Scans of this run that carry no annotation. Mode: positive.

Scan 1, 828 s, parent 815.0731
m_z <- c(115.113, 173.153, 214.152, 231.196, 233.176, 243.174, 307.248, 487.321, 782.494, 812.080, 812.499, 812.589, 813.088, 815.073)
RelativeIntensity <- c(9, 23, 12, 17, 4, 7, 5, 6, 6, 8, 5, 17, 6, 100)

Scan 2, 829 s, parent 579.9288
m_z <- c(115.112, 117.088, 133.084, 173.154, 174.159, 175.129, 231.196, 233.176, 251.186, 371.237, 429.284, 485.335, 545.364, 577.493)
RelativeIntensity <- c(31, 14, 14, 100, 13, 23, 24, 31, 14, 13, 15, 12, 13, 16)

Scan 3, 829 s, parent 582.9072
m_z <- c(115.110, 133.084, 173.155, 174.158, 231.199, 283.185, 311.220, 369.268, 371.244, 387.283, 485.342, 487.323, 563.380, 582.904)
RelativeIntensity <- c(10, 3, 13, 3, 3, 3, 3, 3, 4, 4, 3, 3, 3, 100)

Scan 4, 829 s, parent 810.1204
m_z <- c(115.112, 117.093, 173.154, 175.131, 185.135, 214.151, 231.196, 233.176, 243.176, 289.237, 301.217, 347.282, 807.563, 808.559)
RelativeIntensity <- c(27, 13, 100, 21, 12, 17, 45, 20, 21, 21, 10, 12, 16, 11)

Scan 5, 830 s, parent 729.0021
m_z <- c(117.092, 175.133, 186.129, 233.177, 371.241, 389.253, 447.286, 505.335, 506.346, 563.383, 621.425, 622.428, 679.459, 729.001)
RelativeIntensity <- c(7, 11, 8, 7, 8, 16, 13, 20, 7, 8, 9, 9, 10, 100)

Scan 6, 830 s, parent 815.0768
m_z <- c(115.110, 117.091, 173.155, 174.156, 214.156, 231.194, 233.171, 243.175, 289.240, 371.242, 504.357, 812.090, 812.597, 815.072)
RelativeIntensity <- c(15, 13, 33, 6, 15, 12, 10, 11, 7, 10, 5, 8, 18, 100)

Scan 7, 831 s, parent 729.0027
m_z <- c(175.134, 186.125, 233.171, 302.708, 331.214, 389.256, 445.283, 447.290, 505.328, 563.375, 619.397, 679.463, 727.494, 728.993)
RelativeIntensity <- c(7, 10, 12, 6, 8, 9, 6, 24, 9, 9, 6, 14, 7, 100)

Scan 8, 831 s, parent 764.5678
m_z <- c(232.092, 277.289, 294.073, 365.132, 422.234, 701.496, 705.493, 707.495, 729.485, 729.990, 760.984, 761.479, 761.580, 764.561)
RelativeIntensity <- c(4, 5, 4, 4, 7, 5, 5, 6, 6, 5, 7, 15, 5, 100)

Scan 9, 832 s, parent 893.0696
m_z <- c(97.101, 133.084, 166.088, 177.114, 206.136, 210.118, 221.134, 269.289, 322.742, 437.198, 515.294, 890.079, 890.583, 893.063)
RelativeIntensity <- c(7, 7, 13, 12, 9, 11, 9, 7, 7, 8, 7, 17, 47, 100)

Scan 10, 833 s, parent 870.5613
m_z <- c(133.083, 157.085, 166.090, 219.130, 255.125, 284.182, 313.315, 347.264, 459.263, 718.432, 782.998, 814.565, 868.072, 870.555)
RelativeIntensity <- c(9, 8, 11, 8, 8, 12, 10, 8, 8, 9, 8, 10, 39, 100)

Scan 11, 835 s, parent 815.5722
m_z <- c(115.110, 117.087, 173.152, 174.157, 185.132, 200.120, 214.153, 231.196, 243.175, 371.250, 812.091, 812.584, 813.593, 815.568)
RelativeIntensity <- c(13, 9, 41, 8, 7, 9, 18, 16, 7, 6, 17, 13, 6, 100)

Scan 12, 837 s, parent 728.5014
m_z <- c(99.080, 117.088, 186.123, 206.140, 215.144, 313.198, 389.250, 447.292, 505.331, 621.411, 679.465, 680.454, 726.395, 728.496)
RelativeIntensity <- c(9, 5, 6, 8, 7, 7, 6, 13, 11, 5, 6, 5, 5, 100)

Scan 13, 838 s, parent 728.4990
m_z <- c(186.124, 234.180, 279.209, 295.133, 313.190, 331.211, 389.247, 391.284, 447.281, 564.372, 621.419, 679.474, 726.513, 728.502)
RelativeIntensity <- c(12, 7, 7, 8, 11, 14, 13, 8, 15, 8, 9, 7, 7, 100)

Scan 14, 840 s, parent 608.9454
m_z <- c(101.074, 117.092, 173.153, 227.241, 256.962, 337.114, 389.248, 443.282, 489.319, 588.044, 605.420, 606.412, 606.896, 607.415)
RelativeIntensity <- c(60, 50, 72, 39, 30, 100, 30, 34, 34, 74, 33, 34, 41, 34)

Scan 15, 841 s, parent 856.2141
m_z <- c(223.063, 239.096, 299.063, 301.057, 303.061, 355.070, 356.080, 357.073, 358.071, 359.023, 361.022, 362.025, 371.102, 856.207)
RelativeIntensity <- c(11, 7, 11, 18, 7, 25, 23, 20, 9, 7, 11, 6, 7, 100)

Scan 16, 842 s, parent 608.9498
m_z <- c(115.112, 158.963, 173.156, 216.929, 231.196, 232.197, 311.293, 365.144, 415.275, 423.229, 433.051, 573.372, 606.477, 606.890)
RelativeIntensity <- c(63, 31, 100, 26, 63, 26, 25, 23, 22, 22, 22, 33, 25, 29)

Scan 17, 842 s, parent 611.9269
m_z <- c(133.088, 137.055, 173.156, 216.929, 226.954, 231.199, 355.070, 371.244, 429.276, 485.356, 489.331, 491.241, 609.062, 611.927)
RelativeIntensity <- c(13, 4, 5, 4, 4, 4, 4, 5, 4, 6, 4, 4, 4, 100)

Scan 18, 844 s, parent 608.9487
m_z <- c(115.110, 117.091, 159.142, 173.152, 208.137, 231.194, 243.176, 371.242, 429.293, 487.315, 490.330, 606.395, 606.890, 607.415)
RelativeIntensity <- c(26, 21, 18, 100, 19, 45, 24, 28, 21, 17, 19, 15, 15, 17)

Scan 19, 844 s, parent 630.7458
m_z <- c(133.089, 144.077, 177.114, 188.102, 232.133, 251.032, 333.191, 377.222, 421.244, 627.492, 628.089, 628.441, 628.783, 628.948)
RelativeIntensity <- c(19, 28, 36, 22, 25, 21, 26, 28, 24, 26, 82, 100, 70, 63)

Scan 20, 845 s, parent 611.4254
m_z <- c(115.112, 117.091, 133.091, 166.089, 173.155, 174.162, 177.115, 216.925, 337.104, 429.282, 488.323, 505.329, 609.462, 611.424)
RelativeIntensity <- c(1, 2, 1, 1, 4, 1, 1, 1, 1, 2, 1, 1, 1, 100)

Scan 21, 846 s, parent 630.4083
m_z <- c(146.096, 175.094, 177.112, 188.106, 239.052, 284.167, 305.152, 311.293, 333.187, 627.426, 627.477, 628.084, 628.438, 628.767)
RelativeIntensity <- c(13, 11, 21, 11, 11, 11, 12, 12, 14, 19, 60, 20, 100, 30)

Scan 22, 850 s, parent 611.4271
m_z <- c(173.154, 216.924, 226.951, 588.037, 588.361, 611.420)
RelativeIntensity <- c(1, 1, 1, 1, 1, 100)

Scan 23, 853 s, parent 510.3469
m_z <- c(133.086, 373.276, 510.345)
RelativeIntensity <- c(1, 1, 100)

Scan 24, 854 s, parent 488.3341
m_z <- c(158.965, 179.110, 216.922, 217.104, 226.952, 444.346, 446.351, 451.254, 472.856, 481.249, 485.361, 486.019, 486.359, 488.331)
RelativeIntensity <- c(5, 2, 3, 2, 3, 7, 2, 2, 1, 1, 2, 1, 2, 100)

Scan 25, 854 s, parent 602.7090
m_z <- c(133.085, 158.964, 177.116, 210.121, 226.952, 362.931, 430.905, 498.899, 532.361, 558.681, 559.008, 559.352, 597.976, 602.711)
RelativeIntensity <- c(5, 30, 11, 5, 100, 18, 10, 7, 14, 13, 12, 9, 5, 90)

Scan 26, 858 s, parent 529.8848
m_z <- c(113.134, 133.087, 175.090, 177.111, 221.134, 265.157, 283.174, 333.191, 371.229, 377.213, 467.257, 481.273, 485.342, 525.288)
RelativeIntensity <- c(25, 100, 23, 54, 37, 21, 38, 29, 22, 37, 20, 21, 29, 36)

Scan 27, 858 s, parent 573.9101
m_z <- c(133.086, 166.095, 177.114, 221.138, 283.176, 327.198, 333.192, 377.217, 419.230, 421.239, 507.280, 508.284, 525.292, 569.310)
RelativeIntensity <- c(100, 13, 53, 39, 33, 18, 14, 14, 15, 33, 13, 13, 21, 21)

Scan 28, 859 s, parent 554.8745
m_z <- c(133.085, 144.079, 166.093, 175.096, 177.111, 178.112, 221.144, 283.179, 377.220, 414.294, 421.238, 523.270, 543.386, 554.874)
RelativeIntensity <- c(15, 5, 4, 3, 5, 3, 8, 7, 5, 3, 4, 4, 3, 100)

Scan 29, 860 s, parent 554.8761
m_z <- c(133.087, 144.069, 177.113, 216.924, 283.178, 377.212, 419.226, 420.230, 481.264, 525.271, 529.319, 551.889, 553.363, 554.871)
RelativeIntensity <- c(8, 4, 13, 4, 7, 6, 4, 4, 4, 4, 5, 4, 4, 100)

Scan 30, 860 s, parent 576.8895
m_z <- c(133.086, 158.986, 177.112, 221.136, 283.176, 333.188, 377.215, 421.233, 479.242, 529.367, 574.043, 574.157, 574.369, 576.885)
RelativeIntensity <- c(8, 2, 6, 4, 2, 3, 6, 4, 3, 3, 3, 3, 5, 100)

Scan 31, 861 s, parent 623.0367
m_z <- c(351.951, 393.970, 395.969, 413.974, 415.974, 455.990, 475.991, 477.988, 540.007, 541.004, 558.012, 620.407, 620.916, 623.030)
RelativeIntensity <- c(8, 21, 7, 12, 13, 14, 20, 44, 79, 7, 28, 11, 12, 100)

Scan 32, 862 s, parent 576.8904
m_z <- c(133.086, 144.072, 195.121, 221.143, 283.177, 286.081, 377.208, 419.219, 421.234, 552.240, 573.384, 573.906, 574.375, 576.888)
RelativeIntensity <- c(10, 7, 6, 9, 6, 6, 12, 7, 8, 6, 18, 7, 8, 100)

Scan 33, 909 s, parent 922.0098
m_z <- c(301.139, 338.118, 342.948, 558.305, 622.039, 643.995, 669.727, 705.579, 708.613, 725.528, 754.799, 786.559, 813.536, 922.007)
RelativeIntensity <- c(6, 5, 6, 7, 15, 6, 5, 5, 5, 7, 5, 7, 6, 100)

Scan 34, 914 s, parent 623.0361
m_z <- c(287.945, 289.943, 331.953, 351.959, 393.970, 413.976, 415.970, 455.987, 475.993, 477.989, 540.006, 541.007, 558.016, 623.032)
RelativeIntensity <- c(6, 7, 12, 7, 21, 14, 10, 18, 21, 39, 90, 14, 33, 100)

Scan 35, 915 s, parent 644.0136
m_z <- c(250.936, 263.950, 290.932, 360.861, 421.811, 434.893, 449.018, 453.681, 483.373, 540.001, 569.205, 602.024, 603.096, 644.015)
RelativeIntensity <- c(4, 6, 6, 4, 5, 5, 6, 5, 4, 8, 4, 11, 5, 100)

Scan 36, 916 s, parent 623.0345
m_z <- c(289.940, 331.955, 351.958, 393.970, 413.976, 415.973, 455.988, 457.984, 475.995, 477.988, 540.006, 541.009, 558.015, 623.031)
RelativeIntensity <- c(6, 8, 6, 16, 9, 12, 16, 5, 16, 32, 85, 10, 26, 100)

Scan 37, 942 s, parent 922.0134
m_z <- c(302.147, 321.967, 353.191, 422.221, 472.049, 620.599, 622.026, 678.766, 724.774, 735.959, 739.890, 922.007)
RelativeIntensity <- c(6, 5, 5, 4, 8, 5, 13, 5, 4, 4, 4, 100)

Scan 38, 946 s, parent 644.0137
m_z <- c(206.923, 323.874, 419.829, 490.858, 496.774, 512.062, 550.810, 562.016, 563.926, 589.728, 602.018, 602.981, 603.017, 644.010)
RelativeIntensity <- c(5, 6, 6, 6, 5, 9, 6, 8, 6, 7, 31, 5, 7, 100)

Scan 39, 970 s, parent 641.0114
m_z <- c(186.963, 243.889, 372.005, 387.651, 399.712, 402.905, 436.030, 447.895, 466.718, 518.013, 541.760, 602.021, 603.018, 623.651)
RelativeIntensity <- c(37, 49, 35, 36, 43, 36, 36, 38, 42, 100, 40, 49, 73, 43)

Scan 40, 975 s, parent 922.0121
m_z <- c(503.762, 622.032, 644.991, 657.576, 709.795, 719.163, 752.521, 810.665, 842.664, 848.789, 855.785, 871.736, 883.515, 922.013)
RelativeIntensity <- c(4, 15, 4, 4, 4, 4, 5, 4, 3, 4, 4, 4, 4, 100)

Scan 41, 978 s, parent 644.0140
m_z <- c(125.993, 149.060, 204.978, 263.906, 307.985, 312.946, 327.152, 398.807, 454.808, 466.774, 557.725, 591.720, 602.026, 644.008)
RelativeIntensity <- c(6, 11, 6, 6, 6, 6, 5, 5, 7, 6, 7, 6, 45, 100)

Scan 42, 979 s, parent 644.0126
m_z <- c(149.058, 221.046, 306.988, 364.894, 480.756, 518.013, 518.718, 542.002, 566.987, 587.242, 596.861, 597.870, 602.021, 644.016)
RelativeIntensity <- c(13, 5, 6, 5, 5, 6, 5, 5, 6, 5, 5, 6, 16, 100)

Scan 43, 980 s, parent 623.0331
m_z <- c(289.943, 331.954, 351.961, 353.955, 393.971, 413.977, 415.974, 455.986, 475.994, 477.990, 540.008, 541.008, 558.018, 623.033)
RelativeIntensity <- c(6, 13, 7, 5, 20, 12, 14, 22, 22, 36, 92, 12, 37, 100)

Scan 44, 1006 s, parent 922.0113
m_z <- c(284.923, 333.313, 513.337, 540.044, 602.033, 615.954, 622.027, 706.947, 922.008)
RelativeIntensity <- c(5, 5, 6, 7, 6, 5, 10, 5, 100)

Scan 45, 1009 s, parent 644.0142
m_z <- c(212.136, 400.398, 409.311, 439.946, 459.140, 464.856, 494.854, 552.642, 577.859, 602.015, 637.132, 644.013)
RelativeIntensity <- c(7, 7, 9, 5, 6, 5, 7, 9, 6, 6, 6, 100)

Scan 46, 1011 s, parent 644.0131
m_z <- c(149.065, 279.984, 295.937, 358.961, 389.202, 417.089, 542.200, 571.711, 574.774, 602.032, 629.685, 644.014)
RelativeIntensity <- c(5, 6, 4, 6, 5, 4, 5, 6, 6, 15, 5, 100)

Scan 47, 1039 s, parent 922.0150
m_z <- c(121.100, 250.021, 320.215, 597.746, 622.028, 750.932, 810.486, 881.502, 922.008)
RelativeIntensity <- c(5, 5, 6, 5, 11, 4, 5, 6, 100)

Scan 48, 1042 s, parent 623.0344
m_z <- c(289.943, 331.954, 351.960, 393.971, 413.975, 415.972, 455.988, 457.984, 475.994, 477.989, 540.006, 541.007, 558.017, 623.033)
RelativeIntensity <- c(7, 12, 7, 21, 16, 14, 21, 6, 23, 37, 97, 10, 34, 100)

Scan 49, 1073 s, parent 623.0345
m_z <- c(289.944, 331.955, 351.960, 393.971, 413.978, 415.971, 455.988, 457.986, 475.994, 477.990, 540.006, 541.009, 558.018, 623.032)
RelativeIntensity <- c(6, 11, 8, 22, 15, 13, 19, 6, 22, 37, 89, 12, 31, 100)

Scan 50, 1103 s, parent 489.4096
m_z <- c(106.028, 125.047, 138.902, 188.956, 208.021, 233.087, 303.132, 322.173, 327.188, 378.260, 426.340, 444.350, 445.349, 446.354)
RelativeIntensity <- c(7, 5, 6, 6, 6, 5, 9, 5, 5, 5, 10, 100, 25, 13)

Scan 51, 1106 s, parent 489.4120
m_z <- c(110.057, 161.069, 163.062, 176.125, 185.997, 282.168, 291.120, 297.204, 305.875, 427.349, 444.350, 445.355, 446.343, 448.347)
RelativeIntensity <- c(6, 7, 7, 7, 6, 8, 6, 7, 6, 13, 100, 32, 18, 7)

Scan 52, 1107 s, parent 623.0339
m_z <- c(287.949, 289.942, 331.954, 351.961, 393.973, 413.980, 415.974, 455.990, 475.995, 477.992, 540.010, 541.013, 558.020, 623.036)
RelativeIntensity <- c(6, 8, 12, 10, 22, 14, 12, 19, 22, 36, 89, 12, 32, 100)

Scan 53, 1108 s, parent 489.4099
m_z <- c(95.086, 96.997, 111.039, 198.131, 233.084, 305.207, 311.234, 385.126, 426.342, 427.340, 444.346, 445.354, 446.341, 489.405)
RelativeIntensity <- c(10, 8, 5, 5, 7, 6, 5, 7, 18, 7, 100, 33, 19, 25)

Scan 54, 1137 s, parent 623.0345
m_z <- c(289.943, 331.955, 351.959, 393.970, 413.977, 415.972, 455.988, 457.984, 475.996, 477.991, 540.008, 541.009, 558.018, 623.031)
RelativeIntensity <- c(5, 10, 7, 22, 13, 13, 16, 6, 26, 36, 91, 10, 33, 100)

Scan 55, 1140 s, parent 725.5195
m_z <- c(133.086, 144.077, 175.096, 177.113, 221.143, 237.107, 262.254, 528.521, 546.529, 547.532, 708.585, 709.581, 710.588, 723.494)
RelativeIntensity <- c(54, 13, 20, 58, 43, 13, 100, 17, 64, 20, 30, 25, 13, 13)

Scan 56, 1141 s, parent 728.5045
m_z <- c(133.087, 144.077, 177.111, 188.103, 262.251, 263.257, 280.264, 283.177, 341.341, 528.507, 546.521, 547.525, 708.581, 709.590)
RelativeIntensity <- c(41, 14, 16, 21, 100, 30, 23, 13, 17, 17, 47, 28, 26, 19)

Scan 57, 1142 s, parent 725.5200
m_z <- c(111.120, 133.086, 177.097, 184.072, 221.141, 262.254, 263.260, 280.265, 341.339, 355.795, 421.244, 546.535, 547.534, 708.592)
RelativeIntensity <- c(12, 38, 19, 13, 20, 100, 16, 24, 27, 11, 19, 29, 13, 31)

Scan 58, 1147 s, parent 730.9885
m_z <- c(133.085, 144.076, 166.093, 175.097, 177.115, 188.106, 210.117, 276.159, 421.236, 728.016, 728.499, 728.544, 729.032, 730.989)
RelativeIntensity <- c(22, 15, 12, 11, 21, 12, 15, 15, 11, 23, 14, 11, 15, 100)

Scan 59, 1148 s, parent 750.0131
m_z <- c(133.086, 144.077, 166.090, 175.097, 177.111, 188.108, 210.116, 221.140, 265.157, 283.177, 333.191, 341.340, 377.203, 748.036)
RelativeIntensity <- c(100, 29, 15, 28, 77, 30, 16, 48, 14, 16, 16, 24, 15, 21)

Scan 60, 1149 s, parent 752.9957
m_z <- c(133.086, 144.076, 166.090, 175.099, 177.110, 221.141, 283.173, 336.257, 377.210, 749.254, 749.567, 750.510, 751.031, 752.990)
RelativeIntensity <- c(22, 14, 18, 10, 15, 18, 16, 9, 9, 8, 9, 21, 10, 100)

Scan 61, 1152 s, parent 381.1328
m_z <- c(197.141, 233.162, 234.115, 263.136, 279.162, 291.169, 293.160, 301.287, 308.240, 336.226, 337.226, 338.293, 343.219, 381.128)
RelativeIntensity <- c(8, 7, 12, 7, 13, 19, 8, 7, 8, 22, 6, 6, 6, 100)

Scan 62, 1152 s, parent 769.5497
m_z <- c(131.073, 133.086, 164.105, 166.090, 175.096, 177.113, 188.099, 199.127, 221.146, 232.130, 265.158, 283.173, 297.312, 333.183)
RelativeIntensity <- c(23, 100, 26, 16, 16, 98, 20, 28, 21, 25, 24, 18, 17, 23)

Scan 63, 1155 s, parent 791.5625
m_z <- c(117.094, 133.085, 177.110, 188.099, 199.120, 206.043, 210.120, 221.141, 265.162, 283.181, 287.147, 341.339, 377.211, 787.548)
RelativeIntensity <- c(25, 88, 100, 17, 13, 14, 14, 22, 13, 17, 14, 17, 14, 13)

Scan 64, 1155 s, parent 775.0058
m_z <- c(133.088, 144.078, 166.090, 175.132, 177.113, 188.105, 210.115, 221.140, 377.215, 596.530, 772.031, 772.546, 773.028, 775.004)
RelativeIntensity <- c(33, 18, 18, 9, 18, 10, 10, 10, 12, 9, 13, 16, 9, 100)

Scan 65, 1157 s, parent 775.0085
m_z <- c(133.086, 144.078, 177.113, 178.114, 188.101, 197.107, 221.133, 283.173, 336.269, 377.216, 596.535, 772.017, 772.533, 775.006)
RelativeIntensity <- c(18, 11, 9, 8, 17, 8, 10, 9, 9, 8, 9, 13, 16, 100)

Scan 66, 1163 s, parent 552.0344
m_z <- c(133.087, 144.075, 177.111, 188.103, 221.140, 229.049, 232.129, 283.178, 333.189, 377.211, 393.211, 421.234, 481.248, 525.279)
RelativeIntensity <- c(77, 20, 100, 40, 44, 24, 28, 47, 27, 38, 25, 32, 29, 28)

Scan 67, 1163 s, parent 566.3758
m_z <- c(133.086, 177.112, 188.102, 210.113, 221.137, 282.278, 283.280, 299.299, 309.325, 310.306, 327.337, 369.349, 377.212, 525.294)
RelativeIntensity <- c(69, 52, 35, 24, 24, 100, 31, 23, 33, 70, 19, 66, 42, 20)

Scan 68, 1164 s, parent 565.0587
m_z <- c(102.068, 133.085, 144.075, 177.111, 188.100, 221.133, 282.277, 299.302, 309.323, 310.312, 327.337, 333.188, 369.346, 377.217)
RelativeIntensity <- c(22, 65, 45, 48, 22, 26, 100, 31, 34, 70, 39, 24, 50, 37)

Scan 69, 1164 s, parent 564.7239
m_z <- c(133.086, 144.078, 177.114, 188.101, 221.134, 282.279, 283.173, 299.305, 309.324, 310.314, 327.331, 333.192, 369.352, 377.209)
RelativeIntensity <- c(100, 20, 47, 22, 17, 59, 18, 18, 23, 58, 28, 17, 42, 26)

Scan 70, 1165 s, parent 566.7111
m_z <- c(133.085, 144.075, 166.090, 177.110, 188.105, 282.277, 283.178, 299.305, 310.312, 327.339, 328.335, 369.351, 377.213, 421.233)
RelativeIntensity <- c(82, 20, 30, 100, 28, 62, 19, 29, 51, 24, 27, 40, 26, 23)

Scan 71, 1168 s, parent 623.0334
m_z <- c(269.938, 289.943, 309.950, 331.958, 393.973, 413.978, 415.974, 455.989, 475.995, 477.988, 540.005, 541.007, 558.017, 623.034)
RelativeIntensity <- c(9, 7, 6, 8, 20, 15, 17, 18, 19, 39, 98, 11, 39, 100)

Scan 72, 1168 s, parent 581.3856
m_z <- c(133.087, 144.078, 155.099, 166.090, 177.113, 188.106, 210.113, 221.133, 239.143, 283.178, 289.164, 377.217, 421.240, 525.286)
RelativeIntensity <- c(68, 33, 21, 65, 100, 57, 18, 22, 16, 28, 20, 40, 26, 16)

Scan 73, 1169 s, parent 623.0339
m_z <- c(269.936, 289.945, 351.960, 393.970, 413.977, 415.973, 455.987, 457.983, 475.996, 477.990, 540.007, 541.008, 558.022, 623.033)
RelativeIntensity <- c(7, 8, 9, 21, 14, 17, 16, 9, 20, 34, 81, 10, 31, 100)

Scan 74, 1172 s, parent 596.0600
m_z <- c(133.087, 144.077, 166.089, 177.113, 188.104, 210.116, 221.142, 283.175, 310.322, 333.193, 377.214, 411.360, 419.228, 421.233)
RelativeIntensity <- c(76, 23, 37, 100, 33, 27, 23, 29, 32, 32, 43, 57, 31, 33)

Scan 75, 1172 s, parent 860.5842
m_z <- c(133.087, 155.100, 161.116, 175.100, 177.114, 188.107, 221.139, 314.244, 333.178, 680.616, 681.617, 858.107, 858.601, 860.586)
RelativeIntensity <- c(100, 18, 19, 27, 35, 27, 37, 24, 18, 19, 18, 24, 28, 48)

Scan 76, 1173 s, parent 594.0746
m_z <- c(133.085, 144.077, 166.090, 177.111, 178.113, 210.118, 221.138, 232.133, 265.164, 283.175, 337.106, 377.217, 421.246, 515.370)
RelativeIntensity <- c(100, 25, 30, 42, 14, 15, 31, 24, 13, 15, 15, 20, 13, 14)

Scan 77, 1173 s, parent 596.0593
m_z <- c(133.085, 144.078, 166.092, 177.112, 210.115, 221.140, 283.179, 310.306, 333.189, 377.214, 411.355, 419.221, 421.236, 435.229)
RelativeIntensity <- c(96, 85, 65, 100, 60, 59, 56, 71, 41, 64, 57, 39, 56, 37)

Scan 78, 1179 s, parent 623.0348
m_z <- c(133.087, 289.945, 329.956, 331.952, 393.969, 413.977, 415.971, 455.985, 475.990, 477.989, 540.007, 541.014, 558.018, 623.033)
RelativeIntensity <- c(12, 10, 7, 19, 16, 15, 17, 18, 13, 33, 88, 15, 37, 100)

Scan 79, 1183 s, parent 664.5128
m_z <- c(115.112, 117.088, 135.109, 159.137, 173.154, 174.155, 175.134, 214.158, 231.192, 233.176, 289.232, 307.249, 329.248, 661.452)
RelativeIntensity <- c(50, 17, 11, 20, 100, 21, 38, 12, 33, 40, 14, 12, 15, 14)

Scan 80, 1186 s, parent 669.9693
m_z <- c(115.113, 157.118, 173.154, 174.162, 214.154, 231.194, 237.109, 289.236, 337.099, 429.278, 667.486, 668.350, 668.411, 669.968)
RelativeIntensity <- c(7, 3, 32, 5, 4, 15, 3, 5, 3, 3, 4, 3, 4, 100)

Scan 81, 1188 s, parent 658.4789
m_z <- c(115.109, 117.091, 173.152, 231.195, 233.180, 279.150, 321.247, 371.244, 487.325, 641.409, 641.770, 656.078, 656.408, 656.742)
RelativeIntensity <- c(15, 17, 65, 35, 41, 17, 16, 15, 15, 14, 15, 46, 100, 32)

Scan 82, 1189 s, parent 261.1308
m_z <- c(107.087, 109.066, 132.984, 145.057, 146.070, 167.075, 168.084, 169.063, 193.102, 200.123, 201.150, 214.134, 244.110, 261.129)
RelativeIntensity <- c(7, 5, 6, 5, 5, 5, 5, 6, 7, 5, 5, 8, 6, 100)

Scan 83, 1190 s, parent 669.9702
m_z <- c(115.112, 116.118, 117.089, 173.152, 174.156, 231.193, 243.177, 333.166, 427.307, 429.282, 445.321, 487.328, 667.496, 669.968)
RelativeIntensity <- c(7, 3, 3, 18, 6, 7, 3, 2, 3, 3, 3, 3, 2, 100)

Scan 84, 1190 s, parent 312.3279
m_z <- c(102.093, 103.100, 146.070, 173.091, 186.186, 197.071, 198.076, 201.047, 210.118, 221.136, 221.197, 237.157, 267.170, 312.325)
RelativeIntensity <- c(11, 3, 2, 3, 3, 2, 2, 2, 2, 2, 2, 2, 2, 100)

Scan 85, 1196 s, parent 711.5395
m_z <- c(275.135, 341.205, 347.301, 366.132, 429.281, 510.455, 530.468, 585.408, 597.418, 671.100, 671.412, 708.499, 708.975, 711.543)
RelativeIntensity <- c(10, 7, 9, 9, 8, 8, 7, 23, 11, 11, 7, 8, 8, 100)

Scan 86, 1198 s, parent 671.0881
m_z <- c(144.084, 166.089, 177.117, 188.101, 210.121, 254.147, 327.193, 377.212, 421.248, 569.308, 615.416, 669.337, 669.463, 671.084)
RelativeIntensity <- c(10, 24, 20, 31, 10, 15, 16, 12, 14, 12, 29, 10, 100, 86)

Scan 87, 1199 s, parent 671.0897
m_z <- c(137.060, 166.092, 177.112, 178.117, 188.106, 210.121, 237.110, 276.150, 311.296, 333.183, 377.211, 399.270, 669.467, 671.085)
RelativeIntensity <- c(9, 10, 21, 9, 13, 9, 9, 9, 10, 10, 16, 9, 41, 100)

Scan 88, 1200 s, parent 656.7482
m_z <- c(133.085, 166.091, 173.074, 177.109, 243.122, 264.876, 271.290, 333.180, 585.416, 586.409, 587.412, 597.381, 607.402, 656.750)
RelativeIntensity <- c(25, 45, 17, 25, 19, 17, 19, 20, 81, 60, 27, 17, 32, 100)

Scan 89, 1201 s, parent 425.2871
m_z <- c(95.085, 123.044, 167.106, 168.120, 169.043, 179.109, 189.088, 193.085, 237.117, 238.143, 298.171, 380.211, 382.235, 425.283)
RelativeIntensity <- c(5, 4, 6, 7, 4, 7, 4, 8, 5, 5, 21, 10, 17, 100)

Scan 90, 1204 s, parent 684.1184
m_z <- c(133.086, 144.081, 166.093, 177.116, 193.118, 200.125, 221.136, 226.952, 283.173, 377.215, 607.400, 615.418, 681.276, 682.308)
RelativeIntensity <- c(93, 49, 100, 66, 25, 25, 33, 26, 29, 29, 27, 40, 42, 29)

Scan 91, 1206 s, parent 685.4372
m_z <- c(133.087, 144.082, 166.091, 177.114, 195.100, 216.919, 218.919, 226.952, 232.127, 283.173, 377.217, 421.233, 683.442, 685.432)
RelativeIntensity <- c(7, 6, 9, 8, 5, 10, 8, 12, 7, 7, 5, 5, 5, 100)

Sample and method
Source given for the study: Colostethus panamansis
MS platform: maXis
This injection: extract: ethyl acetate; setting: dorsal skin; medium: R2A broth
Study: 3D molecular cartography of the Panamanian rocket frog Colostethus panamansis (Dendrobatidae)
Accession: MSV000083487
